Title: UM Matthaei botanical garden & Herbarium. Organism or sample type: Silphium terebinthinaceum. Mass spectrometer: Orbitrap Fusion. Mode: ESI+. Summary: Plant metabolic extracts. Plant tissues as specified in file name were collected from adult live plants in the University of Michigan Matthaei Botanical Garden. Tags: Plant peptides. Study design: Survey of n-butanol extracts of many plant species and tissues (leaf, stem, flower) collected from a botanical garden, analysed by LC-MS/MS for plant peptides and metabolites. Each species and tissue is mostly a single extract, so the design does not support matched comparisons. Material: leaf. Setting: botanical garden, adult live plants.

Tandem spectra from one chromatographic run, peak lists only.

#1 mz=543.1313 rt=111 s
82.9285 [9.6], 127.0392 [6.7], 217.0843 [8.1], 334.1400 [8.1], 334.1753 [20.2], 334.2135 [7.0], 334.2284 [7.2], 381.0784 [19.3], 389.7004 [7.3], 543.1273 [100.0]

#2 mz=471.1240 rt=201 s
82.9460 [2.8], 128.8711 [2.9], 196.0467 [3.1], 334.1480 [8.4], 334.1894 [4.5], 339.0747 [54.5], 357.0847 [29.7], 421.9873 [3.6], 471.1200 [100.0]

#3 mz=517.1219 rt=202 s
163.0388 [5.6], 339.0740 [46.0], 357.0849 [26.0], 471.1170 [100.0]

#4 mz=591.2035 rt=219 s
79.0944 [6.3], 82.9373 [6.8], 82.9419 [5.7], 83.0588 [5.3], 95.0980 [6.1], 164.7942 [6.2], 202.1480 [6.5], 204.0571 [6.5], 205.0485 [7.8], 223.9085 [6.8], 269.0683 [7.0], 287.9243 [7.0], 334.1080 [11.8], 334.1406 [10.6], 391.3775 [7.4], 429.1504 [20.2], 591.2007 [100.0]

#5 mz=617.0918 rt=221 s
120.0847 [6.6], 147.0438 [10.9], 169.9410 [6.2], 227.9513 [7.0], 334.0986 [9.4], 334.1315 [11.0], 338.2231 [6.4], 400.7214 [6.0], 532.9370 [7.2], 561.0991 [12.0], 591.7910 [6.6], 617.0916 [100.0]

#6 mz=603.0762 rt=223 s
82.9439 [4.5], 86.0883 [3.4], 312.0496 [4.4], 334.0812 [7.0], 334.1173 [12.1], 334.1734 [4.0], 421.9281 [3.9], 547.0852 [13.3], 554.5741 [4.3], 575.0847 [6.1], 603.0760 [100.0]

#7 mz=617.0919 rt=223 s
53.9819 [4.9], 55.0515 [5.0], 82.9433 [8.1], 143.0451 [7.4], 151.0392 [8.2], 153.0192 [7.5], 163.0385 [11.0], 231.7999 [6.8], 263.0714 [6.1], 301.7309 [6.2], 334.0656 [9.0], 334.1010 [18.6], 334.1519 [8.4], 352.9727 [7.1], 561.1014 [11.3], 589.0952 [8.2], 617.0915 [100.0]

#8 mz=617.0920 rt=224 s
51.9259 [4.2], 91.0546 [22.2], 163.0392 [7.2], 163.9429 [4.9], 422.1330 [29.1], 441.1072 [7.7], 561.1006 [16.4], 617.0921 [100.0]

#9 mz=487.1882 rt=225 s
81.0341 [2.8], 137.0957 [2.3], 191.0811 [23.0], 307.1287 [35.7], 309.0658 [4.6], 325.1385 [100.0], 327.0743 [11.8], 441.1062 [61.9]

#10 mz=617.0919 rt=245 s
61.0542 [4.2], 74.0105 [4.8], 78.9344 [4.3], 82.9500 [6.6], 147.0443 [5.1], 152.8924 [4.6], 159.9627 [4.7], 209.0794 [8.4], 210.0836 [6.8], 267.1594 [5.5], 297.0993 [4.9], 334.0872 [10.1], 334.1215 [7.4], 345.3123 [5.0], 465.0814 [5.8], 561.1033 [11.2], 589.0998 [6.1], 617.0918 [100.0]

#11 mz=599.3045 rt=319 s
85.9164 [2.1], 97.0288 [3.4], 118.8788 [2.5], 216.0373 [2.2], 302.0415 [2.9], 303.0492 [6.5], 315.3709 [2.5], 335.0934 [14.7], 467.0975 [44.1], 499.9302 [2.6], 599.3031 [100.0]

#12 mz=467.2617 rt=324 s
81.0705 [4.7], 85.0290 [3.0], 109.1021 [2.6], 115.0393 [2.1], 127.0391 [4.2], 145.1022 [2.6], 147.0439 [100.0], 159.0299 [2.4], 159.1174 [2.2], 165.0548 [2.5], 201.1635 [8.5], 203.0533 [5.2], 203.1792 [7.5], 219.1755 [2.5], 287.1396 [3.2], 302.0442 [2.7], 303.0510 [6.7], 303.0878 [19.4], 305.1469 [6.5], 467.2646 [72.6]

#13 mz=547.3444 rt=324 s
161.8939 [1.1], 201.0364 [11.0], 215.0307 [3.9], 299.0910 [1.8], 317.7703 [1.2], 341.8015 [1.4], 355.1723 [20.7], 356.1811 [2.5], 547.3436 [100.0]

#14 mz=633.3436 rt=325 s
66.0811 [13.2], 81.0357 [15.1], 131.0489 [14.3], 143.8344 [13.8], 223.9317 [14.5], 252.8842 [16.1], 307.1882 [39.9], 334.1751 [28.0], 334.2106 [39.1], 334.2490 [16.5], 385.2909 [40.8], 386.9114 [16.0], 547.3482 [22.0], 589.3533 [100.0], 615.3386 [33.3]

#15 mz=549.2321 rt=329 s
94.1296 [1.6], 94.9116 [1.5], 132.1189 [1.7], 137.0592 [3.0], 147.0437 [4.2], 177.0530 [2.0], 192.2417 [1.6], 205.0465 [22.9], 226.1609 [1.7], 266.0748 [18.1], 334.2039 [2.9], 334.2390 [4.0], 549.2295 [100.0]

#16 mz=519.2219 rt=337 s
109.1009 [0.7], 110.8564 [0.6], 137.0595 [2.9], 167.0553 [0.8], 177.0530 [1.0], 179.9718 [0.6], 187.0754 [0.9], 205.0467 [19.1], 266.0753 [16.5], 267.0829 [2.1], 299.0607 [2.1], 347.1301 [0.9], 448.1517 [1.7], 459.2021 [0.7], 489.2112 [0.9], 501.1888 [1.0], 519.2191 [100.0]

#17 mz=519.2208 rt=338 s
55.0675 [1.4], 127.0392 [1.5], 137.0594 [4.6], 167.0550 [2.4], 177.0535 [1.4], 205.0468 [18.0], 266.0760 [18.2], 267.0832 [2.6], 295.1794 [2.9], 299.0604 [6.9], 387.2613 [3.6], 519.2189 [100.0]

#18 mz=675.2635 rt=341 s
52.0398 [4.8], 66.9664 [5.3], 82.9472 [6.0], 192.8879 [6.2], 267.3310 [7.3], 301.1183 [36.9], 334.1964 [8.5], 334.2337 [17.9], 369.8486 [6.7], 472.1457 [8.6], 483.3876 [6.8], 511.6912 [6.5], 554.8211 [7.0], 657.2501 [14.0], 670.4299 [10.3], 675.2606 [100.0]

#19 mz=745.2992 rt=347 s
161.0589 [4.7], 163.0754 [12.7], 205.0468 [88.5], 279.0833 [7.3], 292.9082 [4.7], 387.1421 [4.9], 471.2005 [12.0], 485.2138 [14.8], 492.1597 [6.8], 493.1696 [6.1], 745.3021 [100.0]

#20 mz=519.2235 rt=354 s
93.9220 [0.7], 104.0157 [0.9], 137.0596 [4.2], 149.0620 [0.9], 161.0592 [2.7], 175.0749 [1.7], 187.0755 [3.1], 203.0685 [1.1], 205.0469 [21.0], 254.9435 [0.9], 266.0757 [15.4], 267.0831 [2.1], 297.1131 [1.2], 299.0602 [3.7], 303.0497 [3.9], 315.1220 [1.3], 321.1103 [2.3], 335.1273 [1.3], 347.1265 [1.5], 415.1373 [1.3], 501.1946 [1.1], 519.2195 [100.0]

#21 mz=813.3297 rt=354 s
59.0647 [5.1], 86.0658 [5.8], 144.8463 [5.6], 151.8361 [5.7], 175.0364 [8.6], 240.9221 [6.4], 251.0119 [6.2], 300.1267 [7.7], 305.1383 [6.6], 334.2223 [9.5], 334.2575 [14.2], 351.1054 [6.6], 651.2780 [27.8], 705.4016 [8.4], 813.3275 [100.0]

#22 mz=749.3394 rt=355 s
53.0137 [2.9], 80.0779 [3.8], 82.9442 [4.3], 204.0654 [14.8], 207.1480 [4.6], 280.6890 [4.2], 301.1179 [43.5], 319.1281 [100.0], 334.2222 [6.6], 334.2562 [8.1], 427.9555 [5.1], 670.4243 [6.1]

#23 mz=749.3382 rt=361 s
166.0856 [2.2], 204.0649 [11.7], 259.1076 [3.3], 301.1177 [78.9], 325.1173 [5.2], 357.1417 [2.5], 375.1907 [100.0], 393.2013 [13.8], 731.3303 [3.7]

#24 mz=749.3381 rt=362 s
63.9900 [3.1], 81.9856 [3.4], 86.0014 [3.2], 175.1008 [2.9], 185.9244 [3.2], 204.0659 [6.8], 248.1683 [2.8], 259.1072 [4.2], 301.1177 [78.1], 313.6617 [3.0], 375.1903 [100.0], 393.2005 [16.3], 687.7211 [4.2]

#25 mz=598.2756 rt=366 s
96.0808 [4.4], 108.0814 [3.8], 110.0965 [4.1], 138.0914 [19.1], 166.0860 [100.0], 283.1071 [6.0], 295.1077 [4.7], 327.0969 [22.3], 334.2746 [5.2], 339.0973 [27.7], 341.1127 [7.2], 359.1231 [48.2], 371.1230 [31.2], 420.3138 [5.9], 436.1871 [4.1], 446.1697 [20.7], 448.1892 [6.2], 464.1812 [46.7], 474.1652 [7.4], 492.1752 [71.4], 506.1908 [8.8], 524.2021 [21.3]

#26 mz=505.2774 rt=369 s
69.9754 [0.7], 82.9333 [0.8], 87.9554 [0.7], 125.0941 [0.7], 136.1288 [0.8], 137.0600 [1.1], 170.8674 [0.8], 177.0547 [1.4], 201.0359 [1.8], 203.0516 [1.7], 203.1774 [0.9], 219.9049 [0.8], 325.2130 [2.3], 327.2290 [11.3], 334.2531 [1.7], 334.2868 [1.4], 343.2209 [1.5], 447.1622 [1.6], 460.3592 [0.9], 505.2750 [100.0]

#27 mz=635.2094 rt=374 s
64.9737 [4.8], 67.8836 [7.0], 82.9420 [5.9], 154.1903 [6.3], 227.1060 [6.8], 261.9938 [6.5], 271.2333 [7.4], 334.2668 [14.3], 334.3008 [13.2], 401.1198 [10.8], 410.1325 [100.0], 422.2980 [6.4], 529.2446 [7.9], 635.2079 [88.7]

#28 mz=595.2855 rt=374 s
176.9919 [13.0], 203.0525 [13.5], 231.0999 [9.6], 265.0087 [39.6], 283.0183 [74.1], 313.2728 [63.0], 334.2554 [9.7], 334.2888 [17.1], 334.3259 [10.1], 415.2214 [100.0], 433.2323 [19.6], 577.2720 [16.7]

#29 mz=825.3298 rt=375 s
117.0368 [4.4], 137.1029 [4.7], 365.1200 [12.1], 410.1339 [11.3], 428.2862 [5.4], 552.9276 [6.0], 763.4556 [5.8], 825.3287 [100.0]

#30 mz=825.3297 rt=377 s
66.0955 [3.3], 185.0409 [6.1], 209.8776 [4.8], 243.7645 [4.0], 334.2557 [6.4], 334.2922 [10.2], 334.3425 [5.0], 365.1201 [23.8], 410.1337 [10.9], 670.3400 [5.7], 746.4533 [6.5], 825.3277 [100.0]

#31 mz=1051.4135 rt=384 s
231.0988 [11.8], 258.9823 [4.0], 266.8852 [5.3], 312.2905 [4.3], 334.1982 [5.0], 334.2338 [10.8], 335.6963 [4.9], 348.0869 [4.2], 419.0172 [4.4], 441.7020 [4.5], 670.3812 [6.4], 770.7994 [4.6], 876.2730 [4.9], 889.3538 [7.3], 938.3928 [4.7], 1051.4116 [100.0]

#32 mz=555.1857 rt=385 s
81.0703 [3.1], 83.0860 [2.8], 85.1016 [2.4], 95.0859 [5.4], 97.1016 [2.6], 98.9844 [5.2], 109.0286 [2.9], 109.1012 [3.3], 155.0101 [66.7], 163.0387 [100.0], 239.2363 [11.6], 313.2730 [78.4], 317.0629 [9.6], 375.1430 [12.2], 393.2394 [8.4], 401.2895 [5.4], 537.2811 [5.0], 555.1898 [14.7]

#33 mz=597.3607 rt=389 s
111.8488 [1.2], 314.1574 [1.0], 417.2969 [13.2], 419.3122 [36.0], 510.9548 [1.2], 597.3604 [100.0]

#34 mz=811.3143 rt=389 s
96.0570 [5.8], 204.8102 [8.0], 241.8899 [8.3], 269.2493 [6.4], 296.2326 [7.6], 309.2567 [7.1], 334.2570 [17.2], 334.2968 [16.2], 338.8492 [8.5], 417.1520 [62.0], 670.4099 [10.4], 746.4664 [11.3], 811.3129 [100.0]

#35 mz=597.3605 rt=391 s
163.0381 [0.7], 167.0697 [0.9], 181.0489 [0.7], 231.2749 [0.7], 334.2877 [1.3], 334.3236 [0.7], 345.2410 [0.9], 347.2541 [1.4], 417.2964 [10.2], 419.3125 [33.6], 496.5139 [0.8], 597.3601 [100.0]

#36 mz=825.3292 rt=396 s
175.0362 [4.1], 219.0626 [1.7], 324.3022 [1.3], 351.1046 [7.3], 363.1071 [2.1], 364.4166 [1.3], 365.1200 [6.8], 381.1146 [2.6], 466.1967 [13.2], 636.0527 [1.4], 663.2762 [29.3], 825.3289 [100.0]

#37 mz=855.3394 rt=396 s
165.9041 [4.5], 183.2308 [4.4], 205.0469 [12.9], 243.7348 [4.3], 268.7636 [4.3], 329.1516 [5.2], 334.3692 [4.4], 360.3095 [5.0], 381.1132 [6.2], 395.1323 [13.3], 466.1989 [5.8], 654.3972 [4.9], 693.2870 [70.7], 855.3386 [100.0]

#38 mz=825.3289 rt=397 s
78.8733 [2.0], 175.0367 [3.4], 219.0624 [2.4], 309.0950 [2.6], 351.1043 [8.4], 363.1042 [3.1], 365.1199 [4.2], 409.1253 [3.6], 458.2287 [2.7], 466.1961 [15.3], 663.2775 [31.2], 825.3284 [100.0]

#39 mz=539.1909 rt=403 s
68.9267 [2.5], 82.9303 [3.5], 100.9062 [2.8], 127.0262 [2.9], 131.8704 [2.5], 147.0438 [100.0], 151.8705 [2.8], 163.0386 [86.8], 334.2629 [6.2], 334.3005 [7.5], 359.1479 [5.8], 375.1423 [5.3], 391.9428 [2.7], 539.1895 [10.2]

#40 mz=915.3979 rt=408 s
63.8914 [4.8], 82.9356 [9.0], 133.0714 [6.0], 174.0684 [6.4], 177.2194 [6.4], 205.0463 [10.1], 271.2299 [6.7], 334.2038 [6.8], 334.2439 [22.9], 334.2794 [8.0], 422.0756 [6.4], 449.1771 [16.0], 679.2740 [14.5], 746.3806 [7.9], 753.3429 [26.2], 915.3986 [100.0]

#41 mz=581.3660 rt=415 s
55.0550 [1.3], 67.9523 [1.1], 155.0105 [1.3], 167.0699 [2.5], 201.0368 [2.9], 203.0517 [2.3], 210.0423 [1.5], 231.0243 [1.5], 248.9503 [1.5], 295.9853 [1.5], 331.2615 [2.4], 334.3225 [6.3], 385.0570 [1.6], 401.3013 [16.0], 403.3176 [41.5], 549.7518 [1.7], 581.3657 [100.0]

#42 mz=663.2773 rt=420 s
176.0443 [2.5], 258.1224 [3.1], 324.0960 [11.8], 331.1514 [6.8], 334.3598 [3.3], 355.1147 [100.0], 663.2717 [13.7]

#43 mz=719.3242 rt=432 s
51.9636 [3.3], 54.0114 [3.2], 82.9418 [4.3], 142.8303 [4.1], 230.0546 [7.1], 231.0633 [4.8], 243.8353 [4.2], 243.9433 [4.6], 303.1202 [13.9], 304.1280 [25.0], 334.3130 [6.5], 334.3510 [13.3], 334.4052 [4.3], 466.1797 [8.9], 483.1962 [4.7], 557.2699 [28.0], 670.4187 [6.0], 719.3229 [100.0]

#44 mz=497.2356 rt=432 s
143.0324 [4.1], 256.2110 [4.7], 266.9660 [4.1], 335.2583 [4.4], 345.1151 [40.8], 368.3083 [4.6], 497.2355 [100.0]

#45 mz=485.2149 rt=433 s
80.8913 [1.8], 89.0600 [2.5], 142.0999 [1.7], 258.1216 [10.1], 295.1116 [2.1], 313.2722 [11.2], 325.2155 [2.0], 334.3257 [5.5], 334.3628 [3.5], 361.9402 [2.1], 485.2132 [100.0]

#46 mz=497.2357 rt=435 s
246.2367 [0.8], 318.6891 [0.8], 343.0999 [10.6], 345.1150 [14.1], 497.2343 [100.0]

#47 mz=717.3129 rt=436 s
51.0659 [0.8], 91.9596 [1.1], 146.0973 [1.0], 260.0425 [1.1], 279.1088 [1.1], 298.2110 [1.2], 383.9525 [1.3], 399.3695 [1.2], 510.4088 [1.2], 537.5028 [1.6], 557.2015 [1.4], 576.5087 [2.4], 619.2390 [7.5], 619.4508 [1.2], 643.2407 [14.8], 644.2469 [14.3], 645.2582 [4.4], 699.2997 [7.7], 717.3116 [100.0]

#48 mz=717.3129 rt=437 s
303.7138 [4.9], 365.9973 [6.4], 512.1721 [5.9], 537.5085 [12.0], 576.5024 [15.1], 619.2406 [14.0], 619.4610 [7.0], 643.2434 [12.3], 644.2403 [7.7], 673.9817 [6.6], 699.2993 [7.6], 717.3120 [100.0]

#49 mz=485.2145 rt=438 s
71.0859 [3.0], 83.9741 [1.4], 89.0599 [4.9], 121.0653 [2.1], 133.0851 [3.3], 134.9879 [1.3], 203.0686 [1.7], 223.1546 [1.3], 232.0702 [62.0], 233.0779 [2.1], 240.9510 [1.4], 291.2329 [1.6], 310.2580 [1.4], 310.3331 [1.4], 313.2733 [7.2], 334.7680 [1.4], 337.1587 [2.9], 351.1725 [1.6], 406.8624 [1.3], 420.1415 [1.3], 423.2310 [13.0], 485.2136 [100.0]

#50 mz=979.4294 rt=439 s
205.0466 [14.7], 334.3056 [5.1], 334.3398 [4.5], 409.7112 [2.8], 471.1968 [3.9], 485.2124 [7.5], 495.8826 [2.8], 500.1940 [3.0], 513.2086 [25.1], 670.3853 [3.0], 726.2814 [5.4], 746.5138 [3.3], 801.4669 [3.2], 872.0535 [2.8], 979.4263 [100.0]

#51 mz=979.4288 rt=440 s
77.0159 [3.9], 96.0715 [4.1], 129.9567 [4.4], 144.1195 [4.1], 205.0469 [14.9], 471.1967 [5.5], 485.2147 [9.6], 513.2079 [33.8], 578.8971 [5.7], 726.2778 [6.5], 784.7665 [5.3], 979.4263 [100.0]

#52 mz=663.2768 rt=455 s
82.9457 [1.0], 177.0534 [1.1], 191.8148 [0.8], 203.0675 [1.0], 204.9694 [0.9], 221.9073 [0.8], 275.1234 [0.9], 318.0712 [0.9], 351.2135 [2.2], 395.1101 [2.7], 407.2388 [0.9], 410.1331 [36.0], 411.1383 [1.2], 428.1447 [1.0], 439.2017 [3.8], 451.1628 [1.0], 476.5047 [0.9], 495.2650 [14.2], 551.3288 [10.3], 607.3914 [5.7], 663.2763 [100.0]

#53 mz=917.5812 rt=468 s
503.2420 [21.2], 517.2223 [7.2], 520.2472 [6.1], 521.2534 [12.3], 535.2318 [6.1], 547.2343 [9.1], 551.2338 [8.4], 552.2671 [18.0], 561.2120 [6.9], 565.2437 [27.7], 579.2615 [72.7], 580.2647 [8.4], 589.2440 [6.5], 595.2575 [7.4], 606.2454 [14.9], 607.2535 [47.0], 621.2322 [23.3], 639.2783 [100.0], 799.5490 [9.1], 885.5470 [35.2], 899.5252 [6.0], 917.5711 [56.1]

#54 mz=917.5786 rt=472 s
503.2440 [26.2], 517.2205 [9.5], 521.2518 [13.0], 547.2352 [8.6], 551.2574 [10.1], 552.2628 [18.2], 561.2147 [6.0], 565.2445 [40.2], 579.2615 [65.0], 580.2668 [8.9], 595.2550 [5.1], 606.2468 [17.3], 607.2537 [44.5], 611.2487 [4.3], 621.2318 [19.5], 638.2629 [6.6], 639.2780 [100.0], 799.5525 [8.6], 858.5623 [6.2], 885.5513 [34.6], 899.5309 [6.0], 917.5718 [53.9]

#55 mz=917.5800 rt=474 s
503.2449 [19.0], 517.2213 [8.0], 520.2460 [4.7], 521.2542 [11.3], 535.2341 [6.5], 547.2334 [9.2], 551.2554 [7.5], 552.2795 [25.4], 565.2440 [33.5], 579.2607 [62.5], 580.2712 [9.5], 589.2394 [6.1], 595.2531 [4.5], 606.2471 [20.1], 607.2548 [41.9], 621.2327 [18.8], 638.2659 [6.3], 639.2800 [100.0], 799.5555 [13.0], 885.5505 [37.7], 899.5261 [8.5], 917.5718 [52.0]

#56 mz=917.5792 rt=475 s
503.2430 [22.3], 517.2205 [9.0], 520.2441 [4.3], 521.2557 [14.8], 535.2324 [5.8], 547.2325 [11.4], 551.2576 [10.3], 552.2622 [18.8], 565.2440 [36.4], 579.2608 [70.1], 580.2731 [10.0], 595.2506 [6.9], 606.2457 [16.1], 607.2549 [45.9], 611.2465 [4.3], 621.2318 [11.9], 638.2610 [5.7], 639.2800 [100.0], 799.5496 [7.9], 885.5505 [40.0], 899.5321 [4.9], 917.5703 [56.3]

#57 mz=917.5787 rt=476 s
503.2437 [24.9], 517.2191 [7.8], 520.2453 [3.7], 521.2529 [11.3], 547.2344 [9.8], 551.2687 [9.3], 552.2786 [25.5], 565.2435 [38.6], 579.2614 [69.8], 580.2699 [11.4], 595.2575 [6.6], 606.2472 [15.9], 607.2535 [40.2], 611.2493 [4.8], 621.2321 [15.3], 638.2659 [6.3], 639.2797 [100.0], 799.5558 [10.9], 858.5585 [4.0], 885.5506 [40.3], 899.5287 [6.4], 917.5726 [58.5]

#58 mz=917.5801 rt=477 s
480.2502 [5.3], 503.2435 [24.3], 517.2177 [7.2], 520.2454 [4.8], 521.2534 [13.2], 547.2292 [9.6], 551.2567 [9.7], 552.2789 [20.4], 565.2428 [33.6], 579.2610 [64.6], 580.2673 [10.1], 595.2559 [5.2], 606.2458 [18.1], 607.2548 [44.8], 621.2325 [17.9], 638.2755 [6.6], 639.2803 [100.0], 799.5533 [10.2], 858.5605 [4.3], 885.5521 [38.1], 899.5300 [6.4], 917.5714 [55.5]

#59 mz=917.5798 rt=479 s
465.2264 [4.7], 480.2527 [5.3], 503.2427 [20.6], 517.2249 [5.1], 521.2524 [15.8], 535.2387 [4.4], 547.2354 [11.1], 551.2692 [9.7], 552.2795 [23.3], 565.2437 [39.5], 579.2607 [70.6], 580.2669 [11.0], 589.2409 [5.0], 595.2545 [4.9], 606.2452 [19.4], 607.2534 [42.4], 621.2328 [14.7], 639.2803 [100.0], 799.5502 [10.0], 885.5514 [39.0], 899.5269 [4.5], 917.5720 [57.5]

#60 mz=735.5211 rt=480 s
59.0498 [4.3], 131.1067 [6.1], 177.0880 [78.6], 184.0730 [8.9], 193.1193 [71.3], 207.0984 [22.4], 209.1506 [2.6], 223.1297 [100.0], 239.1608 [6.1], 253.1401 [30.4], 267.1568 [3.4], 269.1714 [18.8], 309.2016 [2.5], 339.2122 [2.6]
